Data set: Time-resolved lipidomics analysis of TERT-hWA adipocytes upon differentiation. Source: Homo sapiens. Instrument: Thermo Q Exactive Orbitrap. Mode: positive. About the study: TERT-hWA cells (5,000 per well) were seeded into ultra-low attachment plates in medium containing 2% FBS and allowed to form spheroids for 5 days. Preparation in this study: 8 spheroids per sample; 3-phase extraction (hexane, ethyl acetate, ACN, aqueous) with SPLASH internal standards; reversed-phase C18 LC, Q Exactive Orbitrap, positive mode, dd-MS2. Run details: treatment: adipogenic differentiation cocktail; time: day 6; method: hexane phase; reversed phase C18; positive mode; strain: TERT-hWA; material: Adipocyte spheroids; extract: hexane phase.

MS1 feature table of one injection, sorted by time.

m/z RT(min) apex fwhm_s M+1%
277.216 6.57 4.1e4 19 -
269.075 6.57 3.1e4 64 -
587.370 6.57 3.0e4 16 -
453.299 6.57 3.0e4 13 -
400.233 6.57 2.3e4 21 -
381.279 6.61 2.2e5 11 -
606.417 6.61 1.8e5 11 -
442.390 6.61 1.2e5 13 -
550.349 6.61 1.1e5 13 -
552.484 6.61 4.5e4 37 -
431.316 6.61 3.7e4 21 -
528.771 6.61 2.7e4 61 -
404.332 6.66 1.4e5 11 -
467.400 6.66 6.5e4 11 -
422.343 6.66 5.9e4 13 -
357.384 6.70 6.4e4 11 -
630.806 6.70 3.1e4 43 -
304.212 6.70 2.8e4 50 -
508.458 6.74 7.3e4 19 -
536.166 6.74 4.8e4 160 -
258.170 6.74 3.1e4 93 -
286.202 6.74 3.0e4 91 -
299.147 6.74 2.9e4 32 -
303.290 6.74 2.6e4 19 -
300.896 6.79 1.4e5 402 -
493.351 6.79 1.0e5 35 31
327.346 6.79 3.8e4 48 -
429.261 6.79 3.1e4 37 -
422.290 6.79 2.9e4 53 -
350.218 6.79 2.5e4 16 -
418.810 6.79 2.5e4 24 -
517.332 6.83 1.3e5 11 -
509.325 6.83 5.2e4 29 -
458.421 6.83 3.0e4 19 -
392.796 6.83 3.0e4 45 -
316.249 6.83 2.8e4 32 -
557.445 6.83 2.7e4 24 -
595.376 6.88 7.5e4 13 -
259.123 6.88 3.4e4 96 -
869.374 6.92 2.1e5 11 -
